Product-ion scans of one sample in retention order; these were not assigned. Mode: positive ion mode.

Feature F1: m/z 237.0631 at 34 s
Peak m/z	rel_int [%]
230.0832	56
212.1052	66
202.0826	45
196.1106	100
194.0956	81
188.9247	64
168.0880	50
153.0372	54
145.0697	44
132.9625	47
128.0213	44
126.9487	53
121.0151	44
119.0181	46
110.0133	44
108.0518	50
105.0357	44
102.9478	44
98.9950	54
98.9752	60
97.0290	46
91.0368	46

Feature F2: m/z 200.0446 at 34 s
Peak m/z	rel_int [%]
164.9016	9
156.9638	18
156.0611	8
145.1056	9
144.9979	10
139.0943	10
139.0380	10
135.0426	13
133.0771	9
125.0343	8
124.0848	9
113.0255	9
110.9744	8
109.0999	11
109.0770	8
106.0690	10
104.9318	7
101.0801	11
100.0751	100
99.9486	9
89.9382	7
80.9469	9

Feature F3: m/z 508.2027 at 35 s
Peak m/z	rel_int [%]
382.3091	3
365.1004	9
362.0990	3
336.9234	3
298.9961	3
279.0342	4
255.0667	4
248.9920	4
240.0147	3
235.9740	3
205.0947	3
192.8789	3
167.0896	7
166.0866	98
163.0594	5
163.0282	3
150.0656	4
149.0612	8
131.0499	4
121.0844	14
120.0809	100
103.0538	6

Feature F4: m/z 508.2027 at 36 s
Peak m/z	rel_int [%]
365.1047	11
284.9186	5
279.0410	7
264.0623	5
261.0321	8
255.0477	5
226.0198	6
219.0250	6
218.2784	5
192.1149	5
170.0309	6
167.0914	27
166.0871	72
163.0592	7
150.0632	9
149.0625	7
131.0509	6
129.0568	5
121.0864	13
120.0812	100
91.0558	10
85.0314	6

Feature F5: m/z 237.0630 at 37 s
Peak m/z	rel_int [%]
230.0821	35
214.9519	26
212.1092	56
200.9904	27
196.1116	100
168.0868	58
167.0717	52
157.0657	57
146.9995	24
143.0001	39
141.0659	22
132.8891	23
128.0552	24
125.0232	22
124.9910	27
115.0516	27
106.0444	23
106.0301	25
98.9862	25
98.9738	32
97.0289	23
48.0534	23

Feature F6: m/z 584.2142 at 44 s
Peak m/z	rel_int [%]
480.9522	6
466.1759	6
407.9253	7
369.0478	7
367.1083	11
366.1171	13
365.1060	100
364.3430	7
323.0184	7
298.0581	6
281.0394	6
279.0335	6
277.0056	6
268.1054	8
256.0038	7
242.9903	7
229.9996	7
219.0777	6
207.1006	7
172.9513	7
132.0448	7
97.0348	6

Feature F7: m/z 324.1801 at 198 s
Peak m/z	rel_int [%]
272.1764	18
254.1618	37
250.1178	12
237.1324	13
226.1610	12
225.1709	31
195.1164	24
195.0795	12
194.1324	15
193.0950	12
185.1015	61
184.1240	14
176.0739	12
175.1206	16
167.1226	13
167.0912	18
166.0868	14
157.1084	13
143.0807	28
139.1038	12
120.0801	100
97.0506	13

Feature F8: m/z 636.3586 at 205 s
Peak m/z	rel_int [%]
588.3504	55
545.2854	35
469.2545	30
448.2285	50
420.2288	100
394.2154	33
393.2197	31
392.2253	35
379.1711	30
363.7157	35
363.2082	42
322.1806	38
294.1806	55
252.1085	42
209.0917	32
205.1186	46
201.1236	29
183.1498	42
181.1001	53
180.1163	30
110.0713	71
86.0955	30

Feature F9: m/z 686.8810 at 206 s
Peak m/z	rel_int [%]
615.3589	19
572.3270	16
529.3019	14
519.2717	18
448.2304	30
415.2523	19
413.7346	23
379.1703	28
365.7063	16
365.2048	39
282.1809	56
252.1092	48
231.1199	17
230.1141	100
211.1456	48
205.1189	42
202.1202	26
196.0808	18
195.0774	38
183.1498	71
119.0814	64
110.0723	34

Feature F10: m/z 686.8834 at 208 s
Peak m/z	rel_int [%]
572.8278	18
519.2686	22
448.2319	29
413.7344	20
412.2112	27
365.6992	25
365.2057	38
325.1898	21
282.1829	73
253.1102	19
252.1065	40
230.1153	100
211.1453	52
207.0880	24
205.1174	23
196.0789	17
195.0795	38
183.1501	56
171.0772	18
120.0891	22
119.0826	50
110.0717	52

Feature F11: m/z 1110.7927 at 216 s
Peak m/z	rel_int [%]
1110.7976	4
1039.0002	2
981.9565	2
981.2222	3
961.4662	3
676.3380	2
386.2437	3
385.2422	6
287.1800	18
286.1759	100
219.1135	5
212.1489	4
211.1444	20
191.1178	3
189.1233	7
184.1523	3
183.1500	16
120.0815	4
86.0957	6

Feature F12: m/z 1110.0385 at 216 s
Peak m/z	rel_int [%]
1039.7770	2
1039.2540	3
1038.9985	3
1015.0200	3
981.7209	2
981.2179	2
961.4540	4
774.3636	2
385.2425	6
348.1565	4
288.1835	2
287.1794	19
286.1765	100
219.1121	5
211.1460	20
191.1200	3
189.1237	9
184.1531	3
183.1494	24
129.1031	3
120.0808	3
86.0975	3

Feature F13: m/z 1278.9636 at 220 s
Peak m/z	rel_int [%]
1278.9634	100
1273.3074	9
1268.1984	6
1176.2657	6
1167.9222	7
1159.9832	6
1150.8726	7
1043.4835	13
1041.7284	7
859.4039	8
858.4062	10
809.8874	7
729.3499	8
642.5311	7
632.3435	7
525.9914	7
366.1358	7
287.1747	8
286.1768	32
211.1489	10
183.1487	9
84.0835	6

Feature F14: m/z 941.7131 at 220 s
Peak m/z	rel_int [%]
858.8809	6
823.8898	4
823.3889	5
822.8826	6
680.3174	7
401.2390	5
385.2411	10
288.1857	6
287.1796	15
286.1767	100
284.1673	5
229.1725	6
228.1709	28
213.1455	9
211.1444	38
189.1246	11
184.1569	7
183.1502	44
171.1136	6
131.1263	4
116.0697	4
102.0545	6

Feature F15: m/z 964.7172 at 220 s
Peak m/z	rel_int [%]
964.7235	23
938.4916	9
859.8964	16
859.4199	21
782.9467	9
736.6663	8
572.3118	10
516.3076	9
385.2415	10
287.1813	11
286.1775	100
240.0975	9
215.1402	10
211.1444	27
204.0933	9
184.1540	16
183.1499	43
171.1141	14
170.1194	12
159.1133	9
143.1149	26
85.0853	10

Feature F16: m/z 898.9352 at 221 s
Peak m/z	rel_int [%]
802.3311	12
737.8255	8
674.8058	9
521.2239	7
385.2379	17
373.1811	7
369.1403	7
288.1844	7
287.1800	22
286.1762	100
229.1508	10
228.1694	9
215.1388	9
212.1429	8
211.1452	33
211.0954	15
199.0690	9
190.1228	7
189.1257	17
184.1525	8
183.1500	32
174.1170	7

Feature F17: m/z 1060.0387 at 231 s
Peak m/z	rel_int [%]
917.4897	13
866.4957	11
856.0593	11
855.4254	11
838.4122	11
816.4217	13
366.1388	12
286.1762	100
274.0912	11
230.1530	23
229.1572	26
211.1439	15
189.1236	17
183.1465	21
172.9908	11
171.1484	14
169.1353	15
168.0686	19
167.0401	11
159.0904	14
139.0616	11
138.0562	16

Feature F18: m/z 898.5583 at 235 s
Peak m/z	rel_int [%]
898.5662	21
614.3970	24
613.3888	100
595.3778	32
585.3997	26
577.3731	29
515.3223	23
514.3245	97
500.3144	26
496.3109	26
486.3276	25
478.3007	20
401.2377	71
386.2487	17
384.2284	22
383.2283	34
302.1706	27
286.1767	54
284.1572	20
213.1608	27
211.1443	41
183.1034	31

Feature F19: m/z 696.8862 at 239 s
Peak m/z	rel_int [%]
691.3533	31
666.3531	28
464.2213	47
379.1701	31
280.1671	35
266.1344	34
249.1145	32
230.1107	28
228.1355	28
227.1770	83
211.1464	26
199.1814	100
197.1301	36
187.1060	38
185.0939	27
183.1498	39
169.1330	33
136.0764	33
120.0832	35
116.0700	33
110.0722	35
86.0948	32

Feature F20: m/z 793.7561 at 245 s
Peak m/z	rel_int [%]
765.4501	13
764.9436	23
764.4390	54
763.9409	58
717.0678	11
623.0358	12
514.1856	36
486.1878	12
443.1490	24
425.1339	15
339.2086	44
310.1068	14
284.1292	54
280.1750	12
230.1187	16
214.0962	11
213.0916	100
211.1491	35
197.1312	16
185.0977	20
183.1541	37
101.0751	14

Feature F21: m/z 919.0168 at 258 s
Peak m/z	rel_int [%]
691.3420	36
653.3826	34
572.3292	34
529.3057	38
448.2311	58
409.2457	37
382.2375	41
372.1543	56
313.1854	55
298.2083	34
298.1342	35
280.1617	62
252.1158	57
211.1424	36
205.1192	46
201.1230	44
187.1449	42
186.1242	40
172.1061	37
169.1329	100
120.0767	36
86.0991	63

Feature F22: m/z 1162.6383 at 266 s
Peak m/z	rel_int [%]
1143.6549	23
780.4340	19
564.2996	21
497.2694	20
448.2331	23
426.2343	21
366.1430	55
327.1628	21
315.2033	20
310.2115	22
275.0926	23
274.0888	38
243.1098	22
226.1215	28
214.0730	23
204.0870	100
198.1277	24
186.0776	41
183.1494	35
168.0646	61
144.0668	22
138.0549	44

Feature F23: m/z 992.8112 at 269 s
Peak m/z	rel_int [%]
939.5343	32
729.4037	35
660.3978	32
659.8857	38
608.3734	36
577.3041	45
509.3023	33
426.2378	40
325.1853	48
298.1753	34
282.1835	30
280.1645	56
252.1088	35
230.1129	29
211.1432	46
205.1162	54
204.0900	32
197.1300	89
169.1346	49
138.0533	29
136.0748	100
110.0712	52

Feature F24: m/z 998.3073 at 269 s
Peak m/z	rel_int [%]
539.3427	39
495.2906	31
410.2328	27
396.2231	34
372.1458	28
366.1375	27
293.1034	32
274.0932	29
261.1270	32
230.1112	42
211.1455	51
205.1210	38
204.0873	100
198.1244	32
197.1271	42
186.0767	60
183.1491	42
170.1405	33
169.1348	81
168.0676	30
138.0577	37
126.0551	47

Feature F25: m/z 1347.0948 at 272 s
Peak m/z	rel_int [%]
862.4854	17
495.2882	17
412.2592	14
396.2226	30
367.2337	16
366.1372	53
325.1842	47
300.1611	14
274.0881	14
268.1705	14
212.1482	14
205.0924	18
204.0869	56
197.1309	17
186.0766	18
183.1494	14
169.1317	33
168.0648	38
140.0716	14
138.0549	100
136.0729	14
120.0801	19

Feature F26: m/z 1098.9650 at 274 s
Peak m/z	rel_int [%]
862.4795	35
572.8185	44
468.2612	42
456.2788	38
453.2493	36
426.2386	46
387.2030	38
369.1931	47
354.1757	100
340.1613	36
300.1740	48
280.1677	71
226.1179	76
211.1435	67
205.1176	73
204.0882	40
197.1281	69
186.0768	65
169.1347	77
141.1020	66
129.1022	38
101.0730	40

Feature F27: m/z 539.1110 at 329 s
Peak m/z	rel_int [%]
539.1110	100
537.0974	7
518.3206	8
511.1020	8
495.1107	5
483.1008	6
482.0968	14
480.0992	14
463.1026	8
452.0959	7
450.0859	9
449.0984	5
436.0718	7
424.9136	5
422.0843	10
421.1277	5
406.0645	6
378.0682	6
362.1541	5
358.1540	6
184.0738	27
158.1592	5

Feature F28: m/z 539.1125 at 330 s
Peak m/z	rel_int [%]
539.1097	100
484.1626	9
482.0859	9
481.1022	9
480.0931	9
452.0884	15
429.6550	8
422.0854	11
421.0948	8
410.9669	11
382.0801	8
362.4376	9
355.2043	8
279.1038	8
194.9691	8
184.9939	8
184.0732	8
149.0180	8
131.0032	9
104.1068	11
98.9753	10
93.0776	8

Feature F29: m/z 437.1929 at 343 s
Peak m/z	rel_int [%]
437.1927	100
379.1639	8
356.2280	9
320.1887	9
303.1212	9
302.1774	10
301.1692	13
297.2665	10
286.0507	10
282.0540	8
266.9258	8
256.9626	10
252.9139	9
242.9846	13
237.0014	8
219.7525	11
199.0733	10
174.0488	9
153.0120	9
123.0045	12
121.0611	11
121.0327	12

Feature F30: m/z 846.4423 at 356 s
Peak m/z	rel_int [%]
438.1948	3
437.1926	74
417.2160	4
416.2155	20
415.2114	67
397.2040	2
295.1186	2
282.1409	5
281.1385	26
181.0997	2
147.0645	10
136.0832	5
135.0809	48
129.1012	2
129.0552	7
120.0891	10
119.0862	100
111.0445	3
107.0851	4

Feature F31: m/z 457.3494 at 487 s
Peak m/z	rel_int [%]
457.3503	100
444.0344	3
432.7430	3
323.8094	3
321.2319	3
261.1336	6
249.8935	3
241.1446	3
230.9237	3
204.1709	4
189.1129	3
183.0257	3
182.9693	3
176.9694	3
155.9621	3
150.9927	3
145.9548	3
133.1186	4
123.0840	3
122.0738	3
101.0593	3
100.1317	3

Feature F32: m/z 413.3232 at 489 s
Peak m/z	rel_int [%]
413.3239	100
355.1333	7
349.3136	7
341.2834	8
239.0777	7
233.1703	8
233.1157	7
230.1418	7
229.1387	8
211.1138	7
184.8859	10
184.0678	7
177.1042	7
173.0275	7
170.9940	8
170.0829	7
166.9990	7
157.0138	7
119.1007	7
111.1191	9
84.0633	8
81.0705	8

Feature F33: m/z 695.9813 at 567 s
Peak m/z	rel_int [%]
693.5444	32
693.4479	39
692.4789	51
691.5513	36
675.4604	53
649.4203	31
646.4268	54
591.3992	51
552.5444	34
547.7189	36
477.9227	32
475.2886	38
457.2838	33
417.2580	31
401.1597	31
341.2025	63
205.1294	30
204.1711	32
203.1296	37
175.1355	64
123.0836	38
87.0463	100

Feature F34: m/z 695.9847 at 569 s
Peak m/z	rel_int [%]
694.4576	54
693.4609	55
676.4543	58
675.4617	60
612.3828	55
591.3739	68
590.3694	52
566.9921	50
533.3400	59
327.2322	52
319.2128	81
306.3256	60
293.1693	59
291.7246	51
284.8159	77
276.8414	55
261.2061	59
258.1693	50
203.1310	68
198.9727	65
117.0966	100
87.0474	67

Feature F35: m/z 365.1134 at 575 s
Peak m/z	rel_int [%]
365.1139	100
327.2336	9
325.2338	9
305.1104	12
304.1667	10
288.2697	9
254.1047	12
246.0825	9
230.1495	11
203.0545	9
203.0318	9
184.8927	20
166.1019	10
162.9200	9
149.1376	16
139.0949	10
124.0963	10
107.0871	12
99.0544	9
91.0634	10
87.0454	11
80.9486	10

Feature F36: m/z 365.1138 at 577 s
Peak m/z	rel_int [%]
365.1162	100
363.2561	9
347.2957	9
347.1068	9
327.1192	8
325.1842	8
276.2151	9
259.1013	8
254.8790	10
237.2209	9
203.1314	10
197.0662	9
193.0877	9
187.0505	9
184.8914	8
183.0108	8
181.0985	12
136.1012	8
133.1077	9
123.1153	9
111.0797	9
107.0915	9

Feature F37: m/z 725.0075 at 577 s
Peak m/z	rel_int [%]
723.1161	25
704.9767	45
704.4861	26
649.4393	36
591.3718	40
417.2566	30
407.1848	25
365.1158	30
359.2043	37
358.2121	25
350.2724	29
341.2049	37
284.8155	26
262.1821	33
261.1762	34
255.1665	30
233.1816	30
203.1340	44
197.1179	34
190.9086	30
117.0917	61
87.0472	100

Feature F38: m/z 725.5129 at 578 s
Peak m/z	rel_int [%]
705.4978	19
704.9767	17
704.4875	30
483.2913	18
475.3044	31
417.2632	23
365.1144	22
359.2111	25
284.8198	20
261.1771	17
233.1806	22
215.1673	17
203.1374	39
200.1254	33
161.0233	16
158.0855	17
145.0907	20
117.0955	29
115.0806	17
107.9719	17
99.0825	20
87.0466	100

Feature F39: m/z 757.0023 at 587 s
Peak m/z	rel_int [%]
757.0078	100
755.4639	7
754.4518	8
734.9953	10
734.5251	11
734.4874	11
734.0000	9
733.9863	9
733.4990	11
649.4325	8
591.3728	10
417.2481	10
399.2462	14
230.0970	8
203.1311	15
201.1261	9
200.1181	10
184.0772	12
145.0872	19
139.0782	7
99.0820	8
87.0464	14

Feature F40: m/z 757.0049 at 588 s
Peak m/z	rel_int [%]
757.0074	100
755.4609	16
733.9974	16
708.4604	14
706.2816	10
649.4282	13
580.7443	12
540.8553	11
504.9775	12
439.2953	11
365.1080	21
341.1907	12
284.8214	14
261.1711	31
255.1027	10
203.1306	16
200.1268	11
197.1236	14
184.0789	16
179.9062	10
125.1164	13
87.0454	40

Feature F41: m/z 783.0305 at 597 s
Peak m/z	rel_int [%]
765.4948	29
762.5148	34
649.4115	22
475.2777	33
418.2440	23
417.2464	21
368.9456	24
352.8036	23
341.1912	28
319.2039	20
261.1712	34
256.1863	22
233.1703	24
229.1395	34
226.9469	37
204.1290	25
203.1265	77
200.1176	64
175.1323	33
139.0814	20
88.0521	25
87.0422	100

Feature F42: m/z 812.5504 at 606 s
Peak m/z	rel_int [%]
792.0381	49
791.5232	38
589.4211	39
573.3544	31
536.8832	34
479.3708	45
478.8199	29
417.2491	32
373.2387	32
360.1978	39
341.1926	37
319.2084	41
261.1722	83
229.1403	50
203.1291	97
200.1222	54
186.1216	32
175.1307	43
159.1318	32
117.0911	50
88.0492	29
87.0430	100

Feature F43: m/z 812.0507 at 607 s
Peak m/z	rel_int [%]
649.4210	30
591.3756	42
573.3598	31
533.3286	30
509.3207	30
475.2774	47
365.1031	42
304.7545	31
261.1674	47
233.1746	72
229.1453	30
213.0197	30
203.1251	80
197.1187	30
175.1316	43
158.9633	30
157.1196	43
145.0861	37
139.0721	27
117.0936	39
87.0435	100
82.9473	27

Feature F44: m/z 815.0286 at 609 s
Peak m/z	rel_int [%]
815.0305	100
811.4750	11
763.5059	12
719.3032	10
707.4469	10
649.4026	11
591.3656	13
575.4664	10
389.8912	11
352.8029	10
341.1846	14
331.2239	11
328.9883	13
314.2028	10
258.0990	10
200.1175	17
164.9207	10
148.9828	9
131.0271	9
115.0732	11
88.0472	19
87.0445	16

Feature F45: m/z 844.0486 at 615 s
Peak m/z	rel_int [%]
844.0482	100
842.0912	9
820.8550	11
697.7465	9
685.9615	8
603.3879	9
591.3604	8
274.2603	8
258.1624	8
246.7644	7
226.9509	8
206.8860	8
204.1344	8
203.1253	18
201.1238	8
177.0493	8
175.9592	9
175.0317	7
158.9606	18
145.1233	8
117.0886	10
87.0432	19

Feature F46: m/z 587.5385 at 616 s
Peak m/z	rel_int [%]
587.5392	100
584.8509	5
553.3618	6
519.4090	5
506.3274	6
495.2379	6
463.1809	6
409.2678	6
392.8911	5
371.2282	5
365.0193	5
315.1867	5
285.8056	5
267.1145	5
265.1041	5
249.1119	6
226.9508	7
216.9717	6
216.9232	21
203.0680	6
115.0742	6
57.0423	5

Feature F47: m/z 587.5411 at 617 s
Peak m/z	rel_int [%]
587.5406	100
583.8409	4
519.3266	5
410.9740	4
407.8288	4
303.0900	4
302.2911	4
295.0120	4
284.8094	6
228.8892	4
226.9461	6
217.0413	4
207.1299	4
191.0260	4
184.9782	6
168.0595	4
148.9774	4
120.9896	4
113.0623	5
107.9657	11
99.0829	5
90.9791	5

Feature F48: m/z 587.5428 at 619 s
Peak m/z	rel_int [%]
587.5419	100
554.8492	3
406.8622	4
387.2452	3
374.2943	3
363.1717	4
349.1682	4
294.8483	3
285.0631	4
284.8140	5
283.0463	4
282.9727	3
280.9933	4
274.0296	3
226.9449	3
218.9344	4
216.9681	6
200.2028	4
148.9827	3
91.9847	4
91.0567	4
80.9460	5

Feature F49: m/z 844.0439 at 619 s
Peak m/z	rel_int [%]
844.0474	100
823.5170	14
814.5391	16
739.5296	14
692.8136	14
660.9175	15
659.4109	14
606.8052	19
591.3461	16
475.2787	24
420.8656	14
359.1938	20
347.1950	18
341.1786	14
298.9791	15
240.1271	14
226.9499	28
203.1247	26
200.1128	15
197.0009	14
106.9459	17
87.0416	14

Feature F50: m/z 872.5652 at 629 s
Peak m/z	rel_int [%]
872.5644	100
821.0706	9
533.3187	11
475.2785	21
417.2394	19
341.1887	15
330.9264	9
329.1929	11
313.2006	9
296.1947	9
283.2236	11
262.1687	13
261.1707	10
255.1545	10
252.2021	10
233.1814	11
226.9484	27
203.1255	24
200.1161	10
157.1253	10
131.0290	9
87.0441	19

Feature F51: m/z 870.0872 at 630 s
Peak m/z	rel_int [%]
823.5592	24
707.4531	36
649.4043	30
531.3326	23
475.2867	27
463.1255	29
436.4304	25
417.2438	31
279.1707	29
261.1683	45
233.1690	23
229.1404	60
226.9476	36
216.9152	41
204.1288	24
203.1271	79
200.1193	33
182.1990	23
175.1311	22
145.0899	24
117.0889	40
87.0437	100

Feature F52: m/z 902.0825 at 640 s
Peak m/z	rel_int [%]
902.0835	100
879.0845	17
878.5818	23
707.4511	20
563.3660	16
533.3198	19
478.9817	18
429.2883	20
261.1651	20
258.1548	19
243.9361	15
229.1622	18
229.1351	16
226.9487	19
219.1130	15
216.9198	15
181.0782	15
177.1252	17
153.0563	18
96.9962	17
89.0549	16
87.0433	34

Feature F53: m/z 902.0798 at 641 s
Peak m/z	rel_int [%]
902.0923	100
650.4916	14
533.3165	19
507.2475	15
488.3243	17
475.2830	32
373.1482	15
371.2290	16
360.2048	14
319.2067	34
298.9612	14
296.8957	14
279.1730	15
258.1552	15
226.9491	20
216.9175	15
203.1234	32
200.1222	36
175.1284	16
162.8941	15
148.9771	14
87.0432	28

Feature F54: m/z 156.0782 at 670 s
Peak m/z	rel_int [%]
156.0785	100
154.0593	17
142.0686	8
141.0516	6
130.0697	10
129.0696	5
128.0639	11
127.0496	8
103.0549	10
101.9782	9
80.0485	12
78.0531	8

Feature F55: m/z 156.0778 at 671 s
Peak m/z	rel_int [%]
156.0784	100
154.0632	5
129.0714	6
128.0599	7
122.9489	7
104.0474	7
103.0525	7
80.0523	11
77.0375	10
63.9532	5

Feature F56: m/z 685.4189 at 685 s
Peak m/z	rel_int [%]
685.4217	100
683.9153	3
683.5945	3
683.4171	5
665.4521	4
628.4638	3
553.3329	2
510.3379	2
496.2613	2
415.1275	2
379.1599	2
345.1577	2
315.1476	2
295.1427	2
290.1407	2
254.1006	2
223.0694	2
158.0784	2
117.0527	2
90.9762	2
90.8985	2
82.9463	2

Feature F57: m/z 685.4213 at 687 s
Peak m/z	rel_int [%]
685.4210	100
665.4445	1
609.3905	1
553.3235	1
497.2619	1
496.2557	1

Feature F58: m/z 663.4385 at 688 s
Peak m/z	rel_int [%]
663.4415	20
661.4316	10
609.3856	11
608.3890	13
607.3793	41
552.3143	19
551.3171	68
525.6103	9
496.2588	21
495.2556	100
441.1892	11
440.1977	15
439.1942	35
383.1397	9
364.1766	9
335.2076	8
291.2226	8
233.1684	8
226.9471	7
158.9655	14
151.1115	7
117.0886	9

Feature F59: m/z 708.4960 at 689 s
Peak m/z	rel_int [%]
706.4400	11
705.4195	10
704.9941	13
704.7672	8
664.5527	12
664.4412	28
663.5510	9
663.4393	67
639.4734	18
609.3853	20
608.3850	40
607.3780	100
552.3203	24
551.3162	87
496.2605	43
495.2552	74
441.2063	12
439.1958	19
383.1390	9
223.1022	9
161.0262	10
133.0837	8

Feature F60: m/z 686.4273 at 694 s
Peak m/z	rel_int [%]
686.4236	100
655.4800	11
631.3993	16
598.4065	12
534.3262	16
475.2758	14
423.2523	18
422.2579	13
417.2388	13
414.0669	12
395.2440	14
365.2091	12
241.0991	10
229.1368	11
226.9437	13
200.1137	11
186.1191	12
162.9944	17
146.9980	11
115.0803	13
87.0437	12
81.0329	13

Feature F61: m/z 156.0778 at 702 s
Peak m/z	rel_int [%]
156.0779	100
154.1444	7
154.0627	7
145.0620	4
143.0675	7
142.0635	5
129.0664	5
129.0621	6
128.0627	8
115.0505	5
113.1417	9
113.0762	8
112.0870	7
101.0906	4
99.0425	7
96.0739	8
81.0545	6
78.0305	7

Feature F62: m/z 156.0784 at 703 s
Peak m/z	rel_int [%]
156.0792	100
154.1380	8
154.0626	11
144.0750	7
143.0705	13
141.0466	9
140.0474	10
135.1140	5
130.0694	8
129.0682	12
128.0579	8
121.0827	8
104.0486	10
103.0466	5
79.0324	9
77.0376	14

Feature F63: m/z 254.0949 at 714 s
Peak m/z	rel_int [%]
252.1549	8
238.1294	9
212.2525	14
212.2315	22
212.1990	8
209.1092	8
186.1118	7
172.9371	8
172.0952	40
158.1055	10
158.0816	11
150.0549	8
128.1361	8
125.9712	9
115.9624	10
115.0800	10
112.0728	16
101.0585	23
100.0735	9
87.0426	100
86.8711	8
52.0369	9

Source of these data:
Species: Homo sapiens
Mass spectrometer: maXis
Material: breast milk
Method: RPLC positive mode, maXis impact HD
Dataset: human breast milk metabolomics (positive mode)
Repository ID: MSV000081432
